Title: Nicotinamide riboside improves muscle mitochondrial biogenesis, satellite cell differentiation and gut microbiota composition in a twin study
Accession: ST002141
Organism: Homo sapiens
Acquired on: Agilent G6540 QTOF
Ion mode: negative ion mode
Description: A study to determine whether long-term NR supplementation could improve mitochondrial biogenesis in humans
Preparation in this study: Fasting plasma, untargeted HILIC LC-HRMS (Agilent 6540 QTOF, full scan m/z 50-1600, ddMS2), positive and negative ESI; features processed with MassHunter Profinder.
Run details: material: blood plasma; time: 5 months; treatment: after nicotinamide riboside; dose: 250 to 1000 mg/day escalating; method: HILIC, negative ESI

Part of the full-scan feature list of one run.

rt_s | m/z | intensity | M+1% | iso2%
280 | 860.849 | 1.8e3 | - | -
281 | 1064.811 | 1.8e3 | - | -
282 | 724.873 | 2.6e3 | - | -
282 | 656.885 | 2.8e3 | - | -
282 | 792.860 | 2.4e3 | - | -
285 | 264.993 | 1.2e3 | - | -
287 | 391.001 | 1.2e3 | - | -
296 | 167.021 | 1.5e4 | 8 | -
296 | 335.050 | 9.6e3 | 15 | -
296 | 357.032 | 4.5e3 | - | -
296 | 281.013 | 2.4e3 | - | -
296 | 547.037 | 1.6e3 | - | -
296 | 737.053 | 1.3e3 | - | -
298 | 294.987 | 1.5e3 | - | -
301 | 248.961 | 4.9e3 | - | -
301 | 293.049 | 2.6e3 | - | -
301 | 180.974 | 1.9e3 | - | -
301 | 316.948 | 1.3e3 | - | -
301 | 341.000 | 1.2e3 | - | -
301 | 440.998 | 1.2e3 | - | -
311 | 394.982 | 1.3e3 | - | -
314 | 304.987 | 1.3e3 | - | -
314 | 259.001 | 1.3e3 | - | -
314 | 376.989 | 1.2e3 | - | -
315 | 326.990 | 1.7e3 | - | -
315 | 306.999 | 1.5e3 | - | -
315 | 367.106 | 5.9e3 | - | -
315 | 294.985 | 1.8e3 | - | -
315 | 360.129 | 1.2e3 | - | -
316 | 194.989 | 2.1e3 | - | -
316 | 144.992 | 2.6e3 | - | -
317 | 244.987 | 2.2e3 | - | -
317 | 162.983 | 2.0e3 | - | -
318 | 215.033 | 1.6e4 | 11 | -
318 | 101.024 | 1.3e3 | - | -
319 | 112.986 | 4.7e4 | - | -
319 | 268.987 | 1.3e3 | - | -
320 | 293.049 | 2.7e4 | 10 | -
320 | 89.024 | 5.5e3 | - | -
320 | 325.055 | 1.5e3 | - | -
320 | 130.993 | 1.3e3 | - | -
320 | 408.993 | 1.3e3 | - | -
320 | 179.056 | 2.9e4 | - | -
320 | 264.073 | 2.1e3 | - | -
320 | 275.058 | 1.4e3 | - | -
321 | 113.989 | 1.8e3 | - | -
322 | 119.035 | 3.6e3 | - | -
322 | 354.990 | 1.3e3 | - | -
323 | 143.035 | 1.6e3 | - | -
323 | 276.993 | 1.6e3 | - | -
323 | 344.985 | 1.3e3 | - | -
323 | 59.014 | 1.3e3 | - | -
323 | 84.009 | 1.7e3 | - | -
323 | 366.109 | 1.6e3 | - | -
324 | 230.988 | 1.3e3 | - | -
325 | 217.030 | 5.3e3 | - | -
325 | 308.998 | 1.4e3 | - | -
326 | 225.062 | 1.3e4 | 14 | -
326 | 161.046 | 3.3e3 | - | -
326 | 180.060 | 2.3e3 | - | -
326 | 113.025 | 2.1e3 | - | -
327 | 218.988 | 1.2e3 | - | -
327 | 294.984 | 1.2e3 | - | -
330 | 271.003 | 2.2e3 | - | -
331 | 124.007 | 6.2e3 | - | -
331 | 259.982 | 1.5e3 | - | -
337 | 180.973 | 1.7e3 | - | -
338 | 248.961 | 2.7e3 | - | -
338 | 316.949 | 1.4e3 | - | -
338 | 452.924 | 1.2e3 | - | -
338 | 520.910 | 1.2e3 | - | -
348 | 244.987 | 1.9e3 | - | -
348 | 294.987 | 1.5e3 | - | -
356 | 118.051 | 2.1e3 | - | -
364 | 170.991 | 1.5e3 | - | -
371 | 374.990 | 1.3e3 | - | -
376 | 213.049 | 2.4e3 | - | -
376 | 145.062 | 2.7e4 | - | -
376 | 313.113 | 3.6e3 | - | -
376 | 264.993 | 1.5e3 | - | -
376 | 170.990 | 1.2e3 | - | -
376 | 381.101 | 1.2e3 | - | -
379 | 104.035 | 1.4e3 | - | -
384 | 1037.021 | 2.9e3 | 58 | 24
384 | 689.004 | 1.8e3 | - | -
384 | 1059.004 | 1.7e3 | 45 | 31
384 | 691.012 | 4.7e3 | 30 | 20
384 | 342.000 | 1.7e3 | - | -
384 | 244.987 | 1.3e3 | - | -
384 | 1035.016 | 1.2e3 | 104 | -
386 | 138.985 | 3.2e3 | - | -
386 | 690.005 | 2.8e3 | - | -
386 | 231.932 | 3.2e3 | - | -
387 | 366.988 | 1.5e3 | - | -
390 | 174.088 | 1.2e3 | - | -
395 | 390.998 | 1.2e3 | - | -
401 | 215.068 | 1.8e3 | - | -
417 | 154.062 | 4.4e3 | 13 | -
426 | 173.104 | 1.6e3 | - | -
450 | 326.990 | 1.3e3 | - | -
453 | 158.979 | 1.6e3 | - | -
469 | 326.992 | 1.3e3 | - | -
475 | 194.928 | 2.3e4 | - | -
475 | 96.960 | 7.7e3 | - | -
475 | 216.910 | 2.2e3 | - | -
475 | 196.925 | 2.2e3 | - | -
479 | 308.998 | 1.2e3 | - | -
486 | 174.956 | 2.5e3 | - | -
486 | 304.915 | 2.3e3 | - | -
486 | 434.872 | 1.5e3 | - | -
487 | 538.830 | 1.2e3 | - | -
493 | 264.992 | 1.6e3 | - | -
513 | 374.991 | 1.2e3 | - | -
554 | 326.991 | 1.2e3 | - | -
596 | 294.985 | 1.2e3 | - | -
602 | 244.987 | 1.2e3 | - | -
609 | 244.986 | 1.3e3 | - | -
617 | 294.985 | 1.5e3 | - | -
623 | 102.976 | 1.4e3 | - | -
635 | 294.985 | 1.3e3 | - | -
643 | 944.943 | 1.6e3 | - | -
646 | 994.941 | 2.1e3 | 25 | -
652 | 318.985 | 1.3e3 | - | -
661 | 458.992 | 1.7e3 | - | -
662 | 444.986 | 1.4e3 | - | -
665 | 268.990 | 1.5e3 | - | -
665 | 569.005 | 1.2e3 | - | -
665 | 318.990 | 1.4e3 | - | -
666 | 344.984 | 1.5e3 | - | -
666 | 341.001 | 1.3e3 | - | -
666 | 448.999 | 1.2e3 | - | -
667 | 394.983 | 1.4e3 | - | -
667 | 454.999 | 1.3e3 | - | -
667 | 422.998 | 1.2e3 | - | -
668 | 386.992 | 1.3e3 | - | -
668 | 324.993 | 1.2e3 | - | -
669 | 384.992 | 1.3e3 | - | -
670 | 318.987 | 1.6e3 | - | -
670 | 364.994 | 1.2e3 | - | -
671 | 230.988 | 1.4e3 | - | -
671 | 396.993 | 1.4e3 | - | -
671 | 332.998 | 1.3e3 | - | -
672 | 294.985 | 2.2e3 | - | -
672 | 386.990 | 1.4e3 | - | -
672 | 400.994 | 1.3e3 | - | -
672 | 504.999 | 1.2e3 | - | -
673 | 536.999 | 1.2e3 | - | -
674 | 344.986 | 1.5e3 | - | -
674 | 426.991 | 1.5e3 | - | -
674 | 314.991 | 1.4e3 | - | -
675 | 637.002 | 1.3e3 | - | -
675 | 581.006 | 1.2e3 | - | -
675 | 314.991 | 1.6e3 | - | -
675 | 256.987 | 1.2e3 | - | -
676 | 322.991 | 1.2e3 | - | -
678 | 685.001 | 1.3e3 | - | -
678 | 368.988 | 1.2e3 | - | -
679 | 392.985 | 1.2e3 | - | -
680 | 408.994 | 1.7e3 | - | -
680 | 390.999 | 1.6e3 | - | -
680 | 562.998 | 1.2e3 | - | -
681 | 516.998 | 1.2e3 | - | -
682 | 318.984 | 1.2e3 | - | -
683 | 464.998 | 1.5e3 | - | -
683 | 400.993 | 1.2e3 | - | -
683 | 565.000 | 1.3e3 | - | -
684 | 522.999 | 1.4e3 | - | -
684 | 388.999 | 1.2e3 | - | -
684 | 580.998 | 1.2e3 | - | -
684 | 554.998 | 1.2e3 | - | -
685 | 626.999 | 1.2e3 | - | -
686 | 334.991 | 1.2e3 | - | -
687 | 300.993 | 1.4e3 | - | -
687 | 396.990 | 1.4e3 | - | -
687 | 442.994 | 1.3e3 | - | -
687 | 540.993 | 1.3e3 | - | -
687 | 631.000 | 1.2e3 | - | -
687 | 514.998 | 1.2e3 | - | -
688 | 494.994 | 1.3e3 | - | -
689 | 534.998 | 1.3e3 | - | -
689 | 340.999 | 1.3e3 | - | -
689 | 356.991 | 1.2e3 | - | -
690 | 344.982 | 1.4e3 | - | -
691 | 316.989 | 1.3e3 | - | -
691 | 432.999 | 1.3e3 | - | -
691 | 637.003 | 1.2e3 | - | -
691 | 572.999 | 1.2e3 | - | -
691 | 230.988 | 1.2e3 | - | -
692 | 226.993 | 1.3e3 | - | -
692 | 569.000 | 1.3e3 | - | -
692 | 585.000 | 1.4e3 | - | -
692 | 622.998 | 1.2e3 | - | -
693 | 444.990 | 1.3e3 | - | -
694 | 410.992 | 1.2e3 | - | -
694 | 336.992 | 1.2e3 | - | -
695 | 408.992 | 1.4e3 | - | -
695 | 354.999 | 1.2e3 | - | -
696 | 300.993 | 1.6e3 | - | -
696 | 318.986 | 1.6e3 | - | -
696 | 280.986 | 1.2e3 | - | -
697 | 615.000 | 1.4e3 | - | -
697 | 566.998 | 1.3e3 | - | -
698 | 342.989 | 1.2e3 | - | -
700 | 426.990 | 1.4e3 | - | -
701 | 334.992 | 1.3e3 | - | -
702 | 498.998 | 1.3e3 | - | -
702 | 537.000 | 1.2e3 | - | -
702 | 423.000 | 1.5e3 | - | -
703 | 374.991 | 1.6e3 | - | -
703 | 368.986 | 1.3e3 | - | -
703 | 596.998 | 1.3e3 | - | -
703 | 649.000 | 1.2e3 | - | -
705 | 322.991 | 1.5e3 | - | -
705 | 324.991 | 1.3e3 | - | -
705 | 342.987 | 1.2e3 | - | -
706 | 645.000 | 1.5e3 | - | -
708 | 386.993 | 1.5e3 | - | -
708 | 344.986 | 1.3e3 | - | -
708 | 350.992 | 1.6e3 | - | -
708 | 551.001 | 1.3e3 | - | -
709 | 450.994 | 1.5e3 | - | -
709 | 499.001 | 1.4e3 | - | -
710 | 516.998 | 1.2e3 | - | -
711 | 673.000 | 1.2e3 | - | -
711 | 458.992 | 1.5e3 | - | -
711 | 374.990 | 1.5e3 | - | -
711 | 434.991 | 1.4e3 | - | -
711 | 601.000 | 1.2e3 | - | -
712 | 606.999 | 1.2e3 | - | -
713 | 967.005 | 1.9e3 | 28 | -
713 | 336.988 | 1.2e3 | - | -
713 | 544.992 | 1.2e3 | - | -
714 | 587.000 | 1.3e3 | - | -
714 | 464.998 | 1.3e3 | - | -
715 | 318.985 | 1.3e3 | - | -
716 | 540.993 | 1.2e3 | - | -
717 | 679.001 | 1.2e3 | - | -
717 | 524.994 | 1.2e3 | - | -
718 | 537.001 | 1.2e3 | - | -
719 | 338.991 | 1.3e3 | - | -
719 | 306.998 | 1.4e3 | - | -
719 | 554.999 | 1.2e3 | - | -
720 | 250.994 | 1.4e3 | - | -
720 | 505.001 | 1.2e3 | - | -
720 | 663.004 | 1.2e3 | - | -
720 | 671.002 | 1.2e3 | - | -
720 | 336.992 | 1.2e3 | - | -
720 | 520.999 | 1.2e3 | - | -
721 | 695.002 | 1.2e3 | - | -
721 | 558.994 | 1.2e3 | - | -
722 | 384.992 | 1.5e3 | - | -
723 | 450.991 | 1.3e3 | - | -
723 | 523.000 | 1.2e3 | - | -
724 | 344.985 | 1.5e3 | - | -
724 | 508.993 | 1.2e3 | - | -
724 | 376.988 | 1.5e3 | - | -
724 | 394.991 | 1.4e3 | - | -
725 | 472.998 | 1.4e3 | - | -
725 | 318.986 | 1.7e3 | - | -
726 | 586.993 | 1.2e3 | - | -
726 | 446.993 | 1.2e3 | - | -
728 | 342.989 | 1.3e3 | - | -
728 | 428.993 | 1.2e3 | - | -
729 | 442.993 | 1.3e3 | - | -
729 | 514.993 | 1.2e3 | - | -
729 | 340.998 | 1.2e3 | - | -
730 | 316.990 | 1.3e3 | - | -
730 | 745.000 | 1.2e3 | - | -
731 | 650.992 | 1.2e3 | 43 | -
731 | 294.985 | 1.7e3 | - | -
731 | 344.987 | 1.3e3 | - | -
731 | 709.000 | 1.3e3 | - | -
731 | 300.994 | 1.3e3 | - | -
731 | 430.994 | 1.2e3 | - | -
732 | 470.992 | 1.4e3 | - | -
733 | 382.992 | 1.4e3 | - | -
733 | 494.988 | 1.3e3 | - | -
734 | 390.998 | 1.5e3 | - | -
734 | 384.998 | 1.3e3 | - | -
734 | 579.001 | 1.3e3 | - | -
735 | 581.001 | 1.3e3 | - | -
735 | 448.999 | 1.2e3 | - | -
736 | 723.002 | 1.3e3 | - | -
736 | 597.005 | 1.2e3 | - | -
736 | 549.000 | 1.3e3 | - | -
737 | 322.992 | 1.3e3 | - | -
738 | 747.008 | 1.2e3 | - | -
740 | 492.991 | 1.2e3 | - | -
743 | 318.982 | 1.2e3 | - | -
744 | 454.994 | 1.3e3 | - | -
745 | 669.003 | 1.3e3 | - | -
